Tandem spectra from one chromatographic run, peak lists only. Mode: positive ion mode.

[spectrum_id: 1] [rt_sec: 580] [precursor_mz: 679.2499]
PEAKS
337.104 | 51; 338.108 | 8; 365.136 | 100; 366.139 | 18; 367.144 | 3; 677.457 | 36
//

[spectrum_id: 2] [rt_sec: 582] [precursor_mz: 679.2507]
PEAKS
337.104 | 49; 338.108 | 11; 365.135 | 100; 366.139 | 19; 677.456 | 15
//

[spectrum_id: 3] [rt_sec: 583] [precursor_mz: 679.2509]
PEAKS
337.105 | 49; 338.107 | 10; 365.136 | 100; 366.140 | 26; 367.140 | 3; 677.462 | 5
//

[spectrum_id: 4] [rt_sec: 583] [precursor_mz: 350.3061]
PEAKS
126.053 | 2; 179.036 | 2; 350.305 | 100
//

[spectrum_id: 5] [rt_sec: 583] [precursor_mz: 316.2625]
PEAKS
105.033 | 36; 149.060 | 100; 150.063 | 8; 316.262 | 37
//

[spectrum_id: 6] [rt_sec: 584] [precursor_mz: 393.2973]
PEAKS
127.037 | 5; 149.023 | 32; 281.172 | 11; 337.103 | 6; 391.207 | 25; 391.248 | 10; 393.297 | 100
//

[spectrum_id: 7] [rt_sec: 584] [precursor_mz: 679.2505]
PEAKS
337.103 | 54; 338.106 | 9; 365.136 | 100; 366.140 | 21; 677.460 | 4
//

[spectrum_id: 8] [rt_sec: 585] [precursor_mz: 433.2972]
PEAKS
179.002 | 22; 180.979 | 19; 182.994 | 15; 194.995 | 43; 197.011 | 100; 198.991 | 56; 210.993 | 30; 213.007 | 87; 214.988 | 42; 229.001 | 94;
230.001 | 13; 231.016 | 15; 232.995 | 20; 247.010 | 30; 267.092 | 40; 281.105 | 20; 283.087 | 14; 433.297 | 33
//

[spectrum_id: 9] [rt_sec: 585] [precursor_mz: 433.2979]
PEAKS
179.001 | 31; 180.980 | 26; 194.996 | 50; 197.012 | 100; 198.012 | 15; 198.991 | 58; 210.991 | 24; 213.006 | 100; 214.007 | 19; 214.986 | 55;
229.002 | 100; 230.001 | 16; 231.015 | 20; 232.996 | 26; 247.012 | 42; 267.089 | 33; 281.105 | 19; 433.298 | 34
//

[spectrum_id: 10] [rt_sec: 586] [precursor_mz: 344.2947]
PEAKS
105.033 | 54; 106.037 | 5; 163.076 | 62; 164.076 | 5; 314.250 | 3; 341.361 | 11; 342.286 | 5; 342.360 | 11; 344.294 | 100
//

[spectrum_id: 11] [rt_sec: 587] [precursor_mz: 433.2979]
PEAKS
179.001 | 35; 180.981 | 26; 194.996 | 52; 196.976 | 21; 197.012 | 100; 198.991 | 54; 210.991 | 31; 213.006 | 100; 214.006 | 18; 214.986 | 54;
229.001 | 97; 230.001 | 18; 231.014 | 17; 232.996 | 23; 247.012 | 41; 267.090 | 30; 281.105 | 17; 433.298 | 33
//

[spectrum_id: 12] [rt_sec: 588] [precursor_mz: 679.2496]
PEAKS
337.105 | 42; 338.107 | 9; 365.136 | 100; 366.139 | 20; 367.142 | 3; 677.457 | 40
//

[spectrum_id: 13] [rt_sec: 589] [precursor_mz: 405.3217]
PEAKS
135.030 | 27; 149.060 | 4; 151.024 | 55; 152.025 | 5; 153.022 | 5; 153.040 | 13; 163.077 | 10; 169.035 | 100; 170.034 | 6; 171.018 | 9;
185.115 | 9; 402.366 | 5; 405.323 | 7
//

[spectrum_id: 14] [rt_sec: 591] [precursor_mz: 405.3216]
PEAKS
105.030 | 6; 135.030 | 28; 149.059 | 7; 151.023 | 70; 153.040 | 14; 155.019 | 10; 163.078 | 7; 169.035 | 100; 170.036 | 15; 171.015 | 17;
185.114 | 6; 281.168 | 9; 283.265 | 5; 381.005 | 6; 405.321 | 6
//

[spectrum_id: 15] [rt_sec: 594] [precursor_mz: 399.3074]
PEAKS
105.035 | 5; 115.964 | 11; 116.973 | 5; 149.062 | 5; 177.981 | 6; 283.265 | 11; 337.106 | 4; 338.379 | 5; 399.309 | 100
//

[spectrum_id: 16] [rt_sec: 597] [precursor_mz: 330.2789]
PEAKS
105.033 | 5; 133.052 | 1; 134.061 | 1; 146.062 | 2; 147.066 | 2; 149.025 | 1; 149.059 | 16; 212.879 | 1; 230.890 | 1; 235.899 | 3;
240.872 | 1; 253.909 | 2; 263.891 | 2; 330.279 | 100
//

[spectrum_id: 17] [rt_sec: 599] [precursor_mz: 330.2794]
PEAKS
105.035 | 3; 133.051 | 2; 134.063 | 1; 146.062 | 2; 149.060 | 15; 150.061 | 1; 212.874 | 1; 230.887 | 2; 232.860 | 1; 235.894 | 1;
240.871 | 1; 253.906 | 2; 263.888 | 1; 330.280 | 100
//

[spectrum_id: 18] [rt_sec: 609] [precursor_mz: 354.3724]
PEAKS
174.989 | 9; 354.373 | 100
//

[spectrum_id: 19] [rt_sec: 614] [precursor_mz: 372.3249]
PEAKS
101.062 | 3; 105.033 | 2; 111.045 | 3; 119.086 | 1; 129.055 | 3; 138.058 | 1; 149.059 | 10; 245.177 | 1; 268.264 | 1; 356.292 | 2;
357.304 | 3; 369.391 | 2; 370.307 | 2; 372.327 | 100
//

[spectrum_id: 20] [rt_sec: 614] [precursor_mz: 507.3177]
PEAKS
239.003 | 20; 252.984 | 12; 253.018 | 12; 254.998 | 100; 256.000 | 29; 257.013 | 44; 268.983 | 14; 269.015 | 56; 270.015 | 15; 270.993 | 44;
271.030 | 34; 273.012 | 12; 285.008 | 21; 289.003 | 13; 339.092 | 44; 341.107 | 32; 423.184 | 10; 425.201 | 17
//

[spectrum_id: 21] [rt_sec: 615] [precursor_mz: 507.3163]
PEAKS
239.003 | 20; 254.999 | 100; 256.000 | 30; 257.010 | 40; 269.014 | 64; 270.013 | 14; 270.994 | 40; 271.028 | 31; 271.996 | 13; 273.009 | 22;
285.008 | 15; 289.004 | 11; 339.093 | 38; 340.092 | 15; 341.110 | 31; 342.111 | 12; 355.124 | 14; 425.203 | 16
//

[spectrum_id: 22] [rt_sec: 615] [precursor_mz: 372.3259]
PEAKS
101.058 | 2; 111.045 | 2; 129.054 | 4; 147.064 | 2; 149.060 | 10; 194.042 | 1; 195.029 | 2; 324.326 | 1; 356.293 | 3; 357.296 | 1;
369.389 | 2; 370.305 | 2; 372.326 | 100
//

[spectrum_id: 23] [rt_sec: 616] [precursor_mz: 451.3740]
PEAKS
95.085 | 3; 138.127 | 4; 184.135 | 3; 185.115 | 40; 187.037 | 4; 257.262 | 3; 270.315 | 3; 449.206 | 3; 451.375 | 100
//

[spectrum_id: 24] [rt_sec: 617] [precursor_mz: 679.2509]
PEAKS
337.104 | 48; 338.106 | 9; 365.136 | 100; 366.138 | 19; 367.145 | 3
//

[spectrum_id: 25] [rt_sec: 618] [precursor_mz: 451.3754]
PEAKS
138.126 | 3; 149.029 | 1; 185.115 | 34; 186.119 | 3; 187.037 | 2; 270.318 | 2; 449.210 | 2; 449.246 | 2; 449.293 | 2; 451.376 | 100
//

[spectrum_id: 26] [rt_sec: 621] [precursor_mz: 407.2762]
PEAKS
109.102 | 5; 185.114 | 5; 368.391 | 100; 369.393 | 15; 405.146 | 4; 405.173 | 6; 407.278 | 19
//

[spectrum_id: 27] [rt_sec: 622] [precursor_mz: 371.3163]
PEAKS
101.061 | 3; 102.092 | 3; 111.045 | 5; 149.059 | 7; 368.389 | 78; 369.309 | 4; 369.392 | 100
//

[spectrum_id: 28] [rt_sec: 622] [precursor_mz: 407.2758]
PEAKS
185.116 | 14; 281.175 | 6; 368.389 | 100; 369.396 | 12; 405.185 | 5; 407.277 | 37
//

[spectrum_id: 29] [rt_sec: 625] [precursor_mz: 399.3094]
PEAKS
115.964 | 10; 117.961 | 8; 121.101 | 4; 396.426 | 5; 397.291 | 6; 397.351 | 7; 399.308 | 100
//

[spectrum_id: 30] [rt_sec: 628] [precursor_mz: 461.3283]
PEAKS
193.017 | 11; 195.008 | 4; 207.035 | 5; 209.011 | 13; 211.027 | 98; 212.027 | 16; 213.026 | 11; 225.042 | 100; 226.043 | 22; 226.980 | 4;
227.021 | 94; 228.021 | 19; 229.003 | 7; 229.020 | 9; 245.031 | 5; 458.341 | 4; 458.400 | 8; 461.326 | 33
//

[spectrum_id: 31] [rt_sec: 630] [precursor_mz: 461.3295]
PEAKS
149.059 | 4; 193.016 | 18; 207.031 | 10; 209.012 | 18; 209.054 | 4; 211.027 | 84; 212.027 | 17; 213.024 | 10; 223.062 | 4; 225.043 | 100;
226.045 | 20; 227.024 | 88; 228.023 | 19; 229.017 | 9; 245.035 | 6; 299.060 | 11; 459.327 | 4; 461.329 | 32
//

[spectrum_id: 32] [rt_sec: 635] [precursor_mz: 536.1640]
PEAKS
147.066 | 7; 149.045 | 30; 167.057 | 37; 225.045 | 7; 239.095 | 10; 240.096 | 7; 281.053 | 17; 299.062 | 100; 300.062 | 31; 301.060 | 18;
336.801 | 9; 344.976 | 22; 359.031 | 10; 360.030 | 8; 381.798 | 15; 415.035 | 23; 416.040 | 9; 489.808 | 7
//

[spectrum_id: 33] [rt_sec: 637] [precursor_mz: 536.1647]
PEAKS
149.045 | 20; 167.057 | 56; 223.066 | 9; 239.093 | 16; 281.050 | 18; 283.043 | 8; 299.062 | 100; 300.063 | 33; 301.057 | 14; 336.802 | 13;
344.973 | 17; 345.978 | 8; 359.028 | 20; 381.801 | 13; 415.033 | 22; 416.035 | 14; 417.028 | 8; 426.793 | 9
//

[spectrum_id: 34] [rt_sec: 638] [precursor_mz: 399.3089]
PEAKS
115.964 | 6; 384.334 | 4; 397.293 | 4; 399.308 | 100
//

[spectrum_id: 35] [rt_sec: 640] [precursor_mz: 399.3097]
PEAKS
115.965 | 8; 177.982 | 5; 396.417 | 5; 399.309 | 100
//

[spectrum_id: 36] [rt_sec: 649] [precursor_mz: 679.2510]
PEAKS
337.104 | 45; 338.109 | 9; 365.136 | 100; 366.140 | 23; 367.140 | 4
//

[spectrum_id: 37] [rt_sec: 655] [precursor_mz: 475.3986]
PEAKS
121.014 | 14; 137.009 | 18; 139.023 | 6; 153.004 | 31; 155.019 | 27; 170.986 | 7; 171.015 | 100; 172.015 | 13; 173.013 | 9; 223.120 | 20;
239.113 | 7; 391.306 | 13; 392.309 | 4; 472.256 | 5; 472.758 | 5; 473.264 | 5; 473.349 | 4; 475.398 | 8
//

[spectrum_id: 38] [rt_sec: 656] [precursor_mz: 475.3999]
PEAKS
121.013 | 18; 137.009 | 51; 138.010 | 7; 139.006 | 5; 153.004 | 32; 154.003 | 9; 155.019 | 54; 156.017 | 7; 165.089 | 6; 171.014 | 100;
172.014 | 15; 173.012 | 6; 223.121 | 24; 391.305 | 16; 472.267 | 7; 472.757 | 6; 473.344 | 17; 475.403 | 13
//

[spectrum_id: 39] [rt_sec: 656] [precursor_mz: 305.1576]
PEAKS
144.995 | 5; 152.995 | 5; 157.015 | 5; 171.016 | 9; 225.964 | 8; 239.109 | 6; 248.990 | 10; 252.984 | 6; 264.991 | 8; 303.142 | 15;
305.157 | 100
//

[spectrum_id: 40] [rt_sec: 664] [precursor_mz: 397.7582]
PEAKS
88.076 | 23; 102.091 | 20; 116.971 | 36; 147.117 | 45; 154.999 | 19; 157.016 | 22; 159.119 | 22; 175.030 | 21; 211.172 | 24; 217.036 | 100;
219.037 | 21; 227.034 | 27; 274.096 | 31; 301.099 | 21; 303.108 | 26; 305.104 | 23; 351.135 | 19; 395.321 | 24
//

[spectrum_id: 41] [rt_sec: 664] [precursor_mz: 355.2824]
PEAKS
115.965 | 6; 353.192 | 8; 355.282 | 100
//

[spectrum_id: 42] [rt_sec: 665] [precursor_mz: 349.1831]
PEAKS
185.117 | 6; 293.144 | 4; 347.175 | 10; 349.183 | 100
//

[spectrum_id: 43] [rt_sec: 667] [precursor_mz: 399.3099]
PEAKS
115.964 | 4; 117.956 | 4; 118.969 | 4; 396.420 | 25; 397.291 | 5; 397.423 | 16; 399.309 | 100
//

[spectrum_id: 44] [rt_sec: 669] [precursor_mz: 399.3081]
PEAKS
115.965 | 9; 133.975 | 4; 396.420 | 13; 399.307 | 100
//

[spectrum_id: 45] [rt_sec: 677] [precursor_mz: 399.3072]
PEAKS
115.964 | 7; 147.117 | 4; 264.103 | 5; 352.678 | 16; 353.679 | 6; 396.416 | 7; 399.307 | 100
//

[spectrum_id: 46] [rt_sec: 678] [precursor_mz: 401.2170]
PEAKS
115.962 | 10; 116.974 | 6; 117.959 | 9; 133.973 | 9; 147.118 | 16; 191.141 | 12; 208.041 | 7; 248.077 | 13; 264.101 | 11; 271.110 | 8;
324.651 | 10; 345.162 | 7; 345.661 | 7; 352.679 | 77; 353.179 | 24; 353.677 | 15; 354.179 | 16; 399.309 | 100
//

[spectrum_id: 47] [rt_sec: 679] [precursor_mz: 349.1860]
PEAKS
347.176 | 13; 349.183 | 100
//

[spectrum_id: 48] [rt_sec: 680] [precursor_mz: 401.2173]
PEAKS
115.963 | 10; 116.971 | 9; 147.117 | 10; 191.141 | 12; 208.039 | 14; 248.072 | 14; 264.103 | 19; 266.100 | 6; 271.105 | 7; 272.110 | 6;
325.149 | 6; 325.657 | 6; 344.668 | 8; 352.678 | 49; 353.185 | 29; 353.681 | 29; 354.181 | 9; 399.309 | 100
//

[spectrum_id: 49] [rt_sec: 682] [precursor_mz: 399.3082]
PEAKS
115.964 | 13; 133.975 | 7; 230.063 | 4; 264.102 | 13; 297.123 | 5; 344.661 | 5; 345.655 | 5; 352.681 | 17; 353.181 | 17; 353.681 | 9;
397.297 | 7; 399.308 | 100
//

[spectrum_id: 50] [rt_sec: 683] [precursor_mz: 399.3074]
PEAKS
115.964 | 6; 191.140 | 5; 352.683 | 12; 353.181 | 6; 353.679 | 4; 397.295 | 5; 399.308 | 100
//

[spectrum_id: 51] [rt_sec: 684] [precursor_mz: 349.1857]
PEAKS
185.114 | 6; 254.997 | 5; 347.166 | 10; 349.182 | 100
//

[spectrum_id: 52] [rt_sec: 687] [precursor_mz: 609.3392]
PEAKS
239.094 | 4; 299.065 | 5; 355.075 | 4; 609.339 | 100
//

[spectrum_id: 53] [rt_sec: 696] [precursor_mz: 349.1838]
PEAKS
347.168 | 10; 349.183 | 100
//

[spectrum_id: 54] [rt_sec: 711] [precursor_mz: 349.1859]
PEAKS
347.174 | 7; 349.185 | 100
//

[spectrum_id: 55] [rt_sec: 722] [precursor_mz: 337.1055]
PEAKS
335.135 | 3; 335.182 | 10; 337.106 | 100
//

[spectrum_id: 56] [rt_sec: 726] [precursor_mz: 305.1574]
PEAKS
303.144 | 10; 305.157 | 100
//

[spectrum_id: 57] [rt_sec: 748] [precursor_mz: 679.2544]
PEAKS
337.105 | 47; 338.108 | 10; 365.135 | 100; 366.141 | 25
//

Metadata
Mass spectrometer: maXis
Run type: blank
Method: C18 RP-UPLC maXis Impact positive mode
